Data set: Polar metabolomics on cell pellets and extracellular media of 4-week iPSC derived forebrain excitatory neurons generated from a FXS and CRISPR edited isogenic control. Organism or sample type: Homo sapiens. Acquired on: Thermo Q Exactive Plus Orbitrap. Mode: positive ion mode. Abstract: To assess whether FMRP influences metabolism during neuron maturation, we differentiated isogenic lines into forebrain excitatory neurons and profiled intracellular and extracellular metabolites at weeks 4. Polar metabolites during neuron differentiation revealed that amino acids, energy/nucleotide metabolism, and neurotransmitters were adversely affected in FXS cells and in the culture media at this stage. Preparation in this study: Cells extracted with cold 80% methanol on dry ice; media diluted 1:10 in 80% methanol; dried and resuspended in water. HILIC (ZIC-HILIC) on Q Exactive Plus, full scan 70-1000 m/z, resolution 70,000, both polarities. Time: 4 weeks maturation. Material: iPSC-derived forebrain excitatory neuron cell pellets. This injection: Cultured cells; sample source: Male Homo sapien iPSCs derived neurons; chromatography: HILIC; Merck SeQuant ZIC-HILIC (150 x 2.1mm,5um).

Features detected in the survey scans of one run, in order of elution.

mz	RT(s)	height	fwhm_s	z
73.077	4	7.3e5	7	-
175.087	6	3.4e4	9	-
246.134	10	3.8e4	17	-
280.163	15	4.3e4	46	-
95.025	15	3.7e4	16	-
238.180	17	4.5e4	32	-
164.107	17	3.1e4	13	-
242.284	19	4.8e4	32	-
376.306	19	4.2e4	38	-
177.066	20	3.6e4	29	-
214.180	20	2.7e4	13	-
164.071	20	2.4e4	12	-
130.168	22	5.3e4	29	-
111.044	22	4.5e4	10	-
184.170	22	3.9e4	12	-
232.181	22	3.8e4	15	-
196.133	22	2.8e4	19	-
135.055	23	4.0e4	20	-
172.112	23	3.7e4	7	-
150.027	23	3.0e4	12	-
130.155	25	1.5e5	30	-
332.186	25	3.4e4	13	-
123.081	25	3.4e4	17	-
108.045	25	3.2e4	16	-
208.108	25	3.0e4	7	-
131.156	26	9.8e4	28	-
186.149	26	3.7e4	9	-
79.022	26	3.7e4	7	-
424.363	26	3.2e4	9	-
130.164	28	1.5e5	25	-
130.155	28	1.5e5	13	-
123.117	28	3.9e4	36	-
130.166	29	6.2e4	20	-
177.102	29	4.0e4	23	-
227.139	29	3.1e4	10	-
131.165	31	8.3e4	19	-
130.169	31	3.9e4	7	-
105.045	32	1.2e5	22	-
270.316	32	4.5e4	13	-
226.123	32	4.0e4	17	-
392.288	32	3.8e4	13	-
200.165	32	3.5e4	13	-
130.111	32	3.1e4	12	-
211.144	32	2.9e4	16	-
377.229	33	3.9e4	17	-
97.065	33	3.4e4	26	-
822.753	35	4.4e4	14	-
151.112	35	3.8e4	33	-
83.050	35	3.4e4	15	-
237.164	36	3.8e4	78	-
285.125	36	3.8e4	19	-
157.134	36	3.5e4	33	-
207.018	36	3.5e4	35	-
209.190	36	3.4e4	13	-
264.196	36	2.6e4	10	-
185.129	38	5.2e4	76	-
664.457	38	3.8e4	14	-
551.632	38	3.7e4	12	-
182.081	38	3.5e4	36	-
187.144	38	3.2e4	9	-
210.149	38	2.8e4	17	-
162.066	39	3.4e4	13	-
188.107	39	2.8e4	16	-
283.166	39	2.7e4	10	-
205.086	42	3.7e4	14	-
192.102	42	3.1e4	9	-
198.149	44	2.3e5	79	-
213.233	45	5.3e4	35	-
170.129	45	3.7e4	55	-
337.296	46	5.8e4	45	-
123.081	46	4.3e4	20	-
400.887	46	4.2e4	30	-
89.060	46	4.0e4	16	-
152.093	46	2.8e4	23	-
221.074	48	4.5e4	17	-
254.175	48	3.4e4	25	-
291.243	48	3.3e4	20	-
112.095	48	3.2e4	13	-
242.284	48	3.1e4	19	-
160.087	48	2.8e4	16	-
173.137	51	3.3e4	23	-
204.088	51	3.2e4	13	-
210.149	51	3.2e4	10	-
208.119	51	2.9e4	19	-
105.045	52	1.1e5	6	-
128.107	52	9.9e4	113	-
206.154	52	4.3e4	42	-
162.066	52	4.2e4	14	-
252.159	52	3.7e4	27	-
186.149	52	3.6e4	17	-
272.258	52	2.5e4	6	-
183.088	54	4.6e4	68	-
195.138	55	3.3e4	16	-
200.165	55	3.1e4	19	-
200.093	57	4.2e4	7	-
846.291	57	3.8e4	52	-
225.196	57	3.7e4	66	-
117.091	57	3.7e4	33	-
95.025	58	3.5e4	12	-
209.190	58	3.3e4	19	-
